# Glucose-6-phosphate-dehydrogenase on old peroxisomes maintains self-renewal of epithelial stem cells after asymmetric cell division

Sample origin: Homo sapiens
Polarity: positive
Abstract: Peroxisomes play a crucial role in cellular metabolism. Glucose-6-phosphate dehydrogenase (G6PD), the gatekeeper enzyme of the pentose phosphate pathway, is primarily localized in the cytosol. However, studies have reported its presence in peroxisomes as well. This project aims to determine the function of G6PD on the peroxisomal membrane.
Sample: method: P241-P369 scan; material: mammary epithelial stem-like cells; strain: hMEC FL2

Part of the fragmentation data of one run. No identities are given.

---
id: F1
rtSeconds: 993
m_z: [734.0000, 716.6000, 712.1000, 733.4000, 624.2000, 660.2000, 640.9000, 798.5000, 664.9000, 642.8000, 644.3000, 811.0000, 606.6000, 823.9000, 695.9000, 802.3000, 746.0000, 749.6000, 820.3000, 833.2000]
int: [999, 977, 921, 867, 781, 722, 700, 653, 651, 633, 632, 560, 560, 559, 559, 559, 559, 559, 559, 558]

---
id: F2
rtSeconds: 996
m_z: [668.5000, 806.8000, 788.5000, 761.2000, 725.1000, 696.5000, 773.2000, 760.0000, 702.2000, 664.9000, 711.4000, 834.5000, 715.0000, 781.9000, 720.6000, 819.1000, 659.4000, 778.3000, 848.9000, 735.6000]
int: [999, 981, 911, 887, 753, 749, 749, 727, 711, 646, 604, 604, 603, 603, 603, 603, 602, 602, 602, 602]

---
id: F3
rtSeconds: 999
m_z: [614.6000, 758.4000, 624.4000, 686.1000, 753.0000, 662.5000, 609.9000, 713.9000, 823.5000, 617.2000, 628.5000, 680.5000, 704.6000, 762.2000, 847.7000, 756.6000, 767.9000, 671.2000, 738.1000, 747.3000]
int: [999, 863, 761, 599, 597, 596, 596, 595, 595, 594, 594, 594, 594, 594, 594, 593, 593, 593, 593, 593]

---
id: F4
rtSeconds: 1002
m_z: [732.6000, 739.1000, 844.2000, 685.1000, 758.8000, 736.8000, 630.1000, 725.8000, 792.6000, 720.1000, 783.4000, 801.9000, 631.1000, 649.6000, 656.9000, 702.2000, 835.3000, 722.2000, 673.8000, 746.4000]
int: [999, 955, 922, 739, 694, 687, 682, 590, 590, 589, 588, 588, 587, 587, 587, 587, 587, 586, 586, 586]

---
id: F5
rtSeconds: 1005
m_z: [773.2000, 725.1000, 698.6000, 703.4000, 627.2000, 696.1000, 845.9000, 605.2000, 745.5000, 757.7000, 837.9000, 841.6000, 633.6000, 743.9000, 761.8000, 795.2000, 828.7000, 648.5000, 652.1000, 700.5000]
int: [999, 948, 832, 827, 798, 793, 753, 734, 612, 610, 585, 584, 583, 583, 583, 583, 583, 582, 582, 582]

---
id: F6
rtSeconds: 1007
m_z: [674.8000, 696.8000, 640.7000, 833.1000, 728.7000, 698.5000, 710.3000, 730.2000, 600.9000, 662.2000, 807.1000, 677.1000, 745.7000, 738.4000, 769.9000, 829.3000, 669.5000, 722.0000, 814.9000, 604.5000]
int: [999, 940, 829, 807, 717, 713, 684, 679, 572, 570, 570, 569, 569, 569, 569, 569, 568, 568, 568, 568]

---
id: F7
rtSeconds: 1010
m_z: [759.0000, 697.2000, 668.4000, 644.8000, 833.5000, 675.6000, 831.9000, 730.6000, 638.7000, 735.3000, 703.8000, 731.6000, 768.8000, 778.1000, 709.5000, 728.0000, 837.5000, 633.6000, 648.0000, 707.4000]
int: [999, 899, 886, 883, 756, 747, 732, 609, 573, 570, 569, 569, 569, 569, 568, 568, 568, 568, 568, 568]

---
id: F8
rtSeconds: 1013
m_z: [622.6000, 626.1000, 675.7000, 832.5000, 708.4000, 603.9000, 643.5000, 724.8000, 833.0000, 600.7000, 738.8000, 744.6000, 754.6000, 685.9000, 635.8000, 728.7000, 821.6000, 747.4000, 815.9000, 808.7000]
int: [999, 998, 985, 896, 817, 799, 791, 741, 719, 706, 686, 657, 588, 587, 582, 582, 582, 581, 581, 581]

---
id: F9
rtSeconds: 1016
m_z: [689.7000, 721.9000, 834.5000, 846.1000, 773.2000, 798.0000, 723.7000, 625.2000, 651.5000, 712.9000, 729.4000, 770.8000, 783.6000, 790.8000, 825.9000, 612.3000, 645.8000, 649.4000, 781.6000, 816.6000]
int: [999, 997, 996, 895, 767, 692, 691, 690, 689, 689, 689, 689, 689, 689, 689, 688, 688, 688, 688, 688]

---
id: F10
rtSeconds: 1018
m_z: [833.9000, 831.4000, 845.4000, 675.3000, 632.2000, 832.4000, 614.4000, 767.3000, 618.7000, 640.9000, 750.9000, 754.4000, 795.1000, 836.0000, 607.9000, 622.3000, 728.1000, 743.7000, 826.7000, 830.3000]
int: [999, 893, 788, 768, 752, 586, 572, 564, 563, 563, 562, 562, 562, 562, 562, 562, 562, 562, 561, 561]

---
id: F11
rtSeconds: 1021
m_z: [681.4000, 761.2000, 758.2000, 708.3000, 742.5000, 833.0000, 600.8000, 669.5000, 738.2000, 653.0000, 728.9000, 842.9000, 688.1000, 818.1000, 608.1000, 610.1000, 781.5000, 827.4000, 849.6000, 732.6000]
int: [999, 953, 830, 765, 654, 595, 583, 583, 583, 582, 582, 582, 581, 581, 581, 581, 581, 581, 581, 580]

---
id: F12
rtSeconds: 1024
m_z: [832.6000, 700.1000, 623.7000, 768.8000, 846.7000, 776.0000, 633.0000, 753.8000, 761.5000, 826.2000, 722.4000, 701.7000, 711.0000, 745.1000, 843.1000, 627.4000, 655.2000, 714.6000, 799.7000, 828.8000]
int: [999, 678, 678, 678, 677, 677, 676, 676, 676, 676, 675, 674, 674, 674, 674, 674, 674, 674, 674, 673]

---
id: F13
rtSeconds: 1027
m_z: [629.2000, 698.6000, 687.1000, 715.1000, 815.9000, 633.7000, 810.2000, 663.7000, 767.5000, 605.9000, 795.3000, 803.0000, 626.5000, 739.6000, 754.6000, 758.2000, 773.1000, 806.6000, 841.8000, 736.0000]
int: [999, 826, 824, 716, 697, 697, 697, 696, 696, 695, 695, 695, 694, 694, 694, 694, 694, 694, 694, 693]

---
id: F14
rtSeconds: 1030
m_z: [638.5000, 626.5000, 698.7000, 623.5000, 662.9000, 773.8000, 640.1000, 699.5000, 745.9000, 625.2000, 635.1000, 647.4000, 706.8000, 752.2000, 848.1000, 764.5000, 649.4000, 671.6000, 749.6000, 841.0000]
int: [999, 917, 804, 803, 644, 642, 640, 640, 640, 639, 639, 639, 639, 639, 639, 639, 638, 638, 638, 638]

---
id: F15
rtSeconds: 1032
m_z: [702.3000, 760.2000, 698.7000, 811.7000, 700.2000, 612.9000, 709.5000, 733.8000, 830.3000, 648.1000, 759.6000, 607.3000, 672.3000, 746.7000, 768.9000, 800.9000, 610.9000, 638.8000, 688.9000, 730.2000]
int: [999, 777, 738, 617, 614, 614, 613, 613, 613, 613, 613, 612, 612, 612, 612, 612, 611, 611, 611, 611]

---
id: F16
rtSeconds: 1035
m_z: [725.3000, 787.2000, 824.5000, 728.8000, 788.2000, 652.5000, 780.9000, 645.2000, 713.9000, 715.9000, 849.5000, 648.8000, 691.7000, 697.5000, 721.6000, 638.1000, 678.7000, 704.6000, 821.7000, 793.8000]
int: [999, 851, 626, 567, 567, 566, 566, 565, 565, 565, 565, 564, 564, 564, 564, 563, 563, 563, 563, 563]

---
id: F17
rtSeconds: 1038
m_z: [762.5000, 821.1000, 731.0000, 722.2000, 619.3000, 673.3000, 609.4000, 837.4000, 730.1000, 616.1000, 621.7000, 720.2000, 612.4000, 686.7000, 664.5000, 710.9000, 816.8000, 818.9000, 696.0000, 807.5000]
int: [999, 964, 828, 754, 730, 644, 619, 614, 614, 613, 613, 613, 612, 612, 612, 612, 612, 612, 611, 611]

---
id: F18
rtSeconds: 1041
m_z: [627.9000, 758.8000, 778.9000, 698.5000, 643.8000, 665.2000, 800.9000, 739.5000, 717.3000, 609.5000, 683.8000, 758.1000, 730.2000, 641.5000, 836.1000, 618.8000, 622.4000, 648.7000, 720.9000, 777.3000]
int: [999, 958, 867, 865, 726, 630, 629, 628, 628, 627, 626, 626, 625, 625, 625, 624, 624, 624, 624, 624]

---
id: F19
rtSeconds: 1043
m_z: [649.6000, 640.6000, 772.3000, 639.3000, 722.0000, 625.3000, 835.5000, 636.2000, 757.3000, 690.3000, 764.6000, 833.2000, 820.4000, 607.0000, 823.9000, 740.2000, 848.1000, 679.5000, 701.8000, 750.1000]
int: [999, 953, 947, 940, 734, 649, 634, 591, 589, 588, 588, 588, 587, 587, 587, 586, 586, 585, 585, 585]

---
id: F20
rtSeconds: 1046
m_z: [772.8000, 604.0000, 739.1000, 771.9000, 613.5000, 773.6000, 644.4000, 661.9000, 653.6000, 796.7000, 811.6000, 659.2000, 806.0000, 654.1000, 661.3000, 839.4000, 601.6000, 778.2000, 655.6000, 793.1000]
int: [999, 781, 757, 718, 691, 661, 645, 536, 456, 456, 456, 456, 456, 454, 454, 454, 454, 454, 454, 454]

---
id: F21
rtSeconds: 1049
m_z: [772.1000, 772.7000, 760.4000, 774.8000, 722.1000, 761.0000, 776.0000, 773.9000, 732.1000, 762.9000, 822.3000, 727.3000, 629.9000, 761.9000, 771.5000, 675.2000, 610.2000, 757.6000, 804.8000, 843.9000]
int: [999, 697, 579, 547, 497, 477, 476, 457, 445, 416, 401, 399, 384, 383, 369, 368, 340, 334, 329, 329]

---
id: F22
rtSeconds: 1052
m_z: [772.1000, 772.6000, 774.7000, 760.1000, 773.6000, 761.0000, 759.0000, 675.7000, 775.7000, 623.8000, 834.3000, 642.9000, 755.4000, 802.4000, 671.9000, 681.2000, 809.6000, 798.2000, 604.9000, 616.2000]
int: [999, 892, 759, 498, 482, 466, 451, 439, 420, 339, 318, 301, 298, 297, 297, 296, 296, 296, 296, 296]

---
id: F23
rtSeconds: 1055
m_z: [771.8000, 774.5000, 772.6000, 775.4000, 773.0000, 698.6000, 726.9000, 600.9000, 760.0000, 640.7000, 773.5000, 760.5000, 776.0000, 652.2000, 720.8000, 635.7000, 715.2000, 717.2000, 655.8000, 795.2000]
int: [999, 908, 691, 676, 602, 547, 544, 536, 505, 492, 456, 447, 439, 399, 397, 397, 397, 397, 396, 396]

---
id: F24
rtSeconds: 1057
m_z: [760.5000, 727.3000, 643.0000, 688.8000, 773.3000, 621.1000, 774.7000, 772.2000, 625.8000, 681.0000, 676.7000, 678.3000, 693.7000, 628.7000, 712.3000, 615.8000, 684.4000, 782.9000, 699.4000, 779.3000]
int: [999, 850, 818, 799, 792, 777, 757, 732, 692, 684, 579, 553, 545, 544, 544, 544, 544, 543, 543, 543]

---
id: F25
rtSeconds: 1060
m_z: [640.7000, 642.5000, 655.0000, 618.4000, 762.2000, 773.7000, 649.9000, 643.0000, 772.7000, 815.7000, 800.6000, 664.8000, 610.8000, 811.5000, 607.2000, 625.7000, 713.1000, 735.3000, 807.9000, 622.1000]
int: [999, 931, 924, 878, 839, 838, 790, 744, 742, 687, 622, 607, 605, 605, 604, 604, 604, 604, 604, 603]

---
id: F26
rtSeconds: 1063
m_z: [642.6000, 760.4000, 680.6000, 638.9000, 657.1000, 773.8000, 650.5000, 674.9000, 631.0000, 771.8000, 761.0000, 775.6000, 817.6000, 772.6000, 643.3000, 719.4000, 671.1000, 847.5000, 695.8000, 786.2000]
int: [999, 874, 863, 808, 740, 718, 699, 629, 628, 590, 562, 556, 556, 548, 546, 546, 545, 545, 544, 544]

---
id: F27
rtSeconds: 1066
m_z: [668.4000, 643.0000, 642.5000, 724.8000, 681.0000, 760.8000, 800.6000, 643.7000, 627.1000, 694.0000, 623.5000, 699.6000, 614.2000, 690.4000, 708.9000, 766.5000, 602.9000, 617.8000, 684.7000, 706.9000]
int: [999, 963, 933, 742, 720, 683, 641, 620, 585, 583, 582, 582, 582, 582, 582, 582, 581, 581, 581, 581]

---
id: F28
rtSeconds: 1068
m_z: [668.9000, 739.5000, 643.8000, 760.2000, 673.0000, 751.0000, 695.0000, 733.5000, 668.2000, 808.1000, 813.7000, 685.6000, 746.8000, 677.9000, 804.5000, 601.8000, 631.6000, 674.3000, 798.8000, 817.3000]
int: [999, 905, 824, 821, 812, 777, 729, 720, 680, 588, 586, 586, 586, 585, 585, 585, 585, 584, 584, 584]

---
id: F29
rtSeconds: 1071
m_z: [661.1000, 695.0000, 649.8000, 645.0000, 640.0000, 643.5000, 760.6000, 801.2000, 703.8000, 671.8000, 641.3000, 654.4000, 772.5000, 697.9000, 663.8000, 673.1000, 684.4000, 688.0000, 782.8000, 650.9000]
int: [999, 941, 817, 755, 710, 706, 686, 667, 625, 622, 580, 553, 549, 532, 531, 530, 530, 530, 530, 529]

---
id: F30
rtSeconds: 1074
m_z: [669.0000, 642.2000, 668.5000, 845.6000, 668.0000, 642.7000, 675.9000, 628.9000, 727.0000, 739.3000, 774.1000, 650.1000, 761.2000, 627.4000, 633.0000, 685.0000, 770.5000, 780.3000, 712.8000, 794.7000]
int: [999, 681, 616, 601, 587, 568, 537, 513, 445, 428, 406, 405, 405, 405, 405, 405, 405, 405, 404, 404]

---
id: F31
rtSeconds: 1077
m_z: [668.6000, 616.3000, 642.1000, 772.6000, 823.9000, 773.7000, 640.4000, 633.6000, 786.7000, 656.5000, 624.4000, 685.8000, 689.4000, 760.0000, 667.3000, 693.1000, 602.3000, 741.5000, 821.3000, 750.7000]
int: [999, 896, 890, 811, 750, 748, 705, 699, 680, 637, 598, 596, 596, 595, 595, 595, 594, 594, 594, 594]

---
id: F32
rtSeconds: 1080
m_z: [761.1000, 708.6000, 766.3000, 668.2000, 772.0000, 669.7000, 641.0000, 664.3000, 775.4000, 732.9000, 801.7000, 649.3000, 829.5000, 612.2000, 727.3000, 606.5000, 655.0000, 753.6000, 680.8000, 809.4000]
int: [999, 831, 791, 761, 754, 714, 659, 658, 647, 614, 613, 612, 611, 611, 611, 610, 610, 609, 609, 609]

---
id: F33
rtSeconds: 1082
m_z: [641.1000, 761.0000, 654.6000, 614.6000, 798.5000, 772.5000, 773.5000, 630.4000, 668.4000, 668.8000, 777.0000, 644.9000, 817.9000, 822.9000, 705.8000, 728.0000, 780.1000, 848.8000, 765.7000, 813.6000]
int: [999, 959, 902, 823, 796, 753, 706, 701, 684, 648, 612, 603, 599, 596, 596, 596, 596, 596, 595, 595]

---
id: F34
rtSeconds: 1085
m_z: [657.3000, 676.7000, 650.2000, 663.7000, 641.6000, 664.4000, 760.8000, 818.0000, 827.3000, 743.7000, 756.6000, 753.0000, 780.9000, 687.9000, 830.9000, 669.9000, 793.8000, 812.9000, 632.2000, 836.5000]
int: [999, 959, 957, 952, 727, 672, 637, 623, 622, 621, 621, 620, 620, 620, 620, 619, 619, 619, 619, 619]

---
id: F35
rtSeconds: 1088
m_z: [761.9000, 623.6000, 685.4000, 660.4000, 718.2000, 669.9000, 733.0000, 826.8000, 748.0000, 651.5000, 800.1000, 673.7000, 776.5000, 818.7000, 738.8000, 796.5000, 840.9000, 679.4000, 772.3000, 664.4000]
int: [999, 976, 936, 921, 919, 784, 768, 692, 663, 663, 663, 662, 662, 662, 661, 661, 661, 661, 661, 660]

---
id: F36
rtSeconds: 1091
m_z: [763.3000, 723.9000, 670.9000, 768.7000, 685.7000, 657.0000, 734.6000, 708.5000, 652.2000, 704.3000, 735.8000, 628.0000, 711.6000, 633.7000, 642.9000, 657.9000, 832.9000, 726.5000, 655.9000, 791.6000]
int: [999, 899, 877, 774, 730, 638, 618, 594, 568, 568, 567, 567, 567, 566, 566, 566, 566, 565, 565, 565]

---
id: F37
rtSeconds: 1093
m_z: [718.2000, 640.8000, 808.7000, 670.5000, 667.3000, 744.7000, 751.6000, 820.2000, 602.8000, 615.7000, 680.8000, 695.7000, 814.5000, 745.9000, 848.0000, 606.4000, 677.2000, 690.1000, 712.3000, 792.3000]
int: [999, 805, 747, 714, 649, 640, 570, 570, 569, 569, 569, 569, 569, 568, 568, 568, 568, 568, 568, 568]

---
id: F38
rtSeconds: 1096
m_z: [643.9000, 664.1000, 628.5000, 712.7000, 660.5000, 691.1000, 642.1000, 639.8000, 793.0000, 648.0000, 724.3000, 620.1000, 705.9000, 718.7000, 727.9000, 731.6000, 765.7000, 805.9000, 820.8000, 681.5000]
int: [999, 890, 861, 839, 800, 786, 778, 727, 622, 621, 621, 620, 619, 619, 619, 618, 618, 618, 618, 618]

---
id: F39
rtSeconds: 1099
m_z: [726.6000, 670.2000, 759.4000, 656.3000, 775.9000, 698.3000, 761.1000, 643.7000, 675.0000, 762.8000, 823.6000, 687.9000, 691.5000, 771.5000, 658.0000, 752.9000, 620.9000, 765.8000, 836.5000, 682.2000]
int: [999, 989, 961, 869, 850, 843, 827, 772, 687, 640, 616, 616, 616, 616, 615, 615, 614, 614, 614, 614]

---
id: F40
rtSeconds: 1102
m_z: [641.3000, 717.5000, 666.4000, 827.7000, 667.6000, 686.6000, 742.3000, 794.5000, 837.2000, 695.9000, 787.3000, 803.7000, 811.0000, 637.1000, 651.5000, 679.4000, 710.8000, 723.8000, 757.3000, 673.7000]
int: [999, 868, 727, 574, 557, 551, 549, 548, 548, 548, 547, 547, 547, 547, 547, 547, 547, 547, 547, 546]
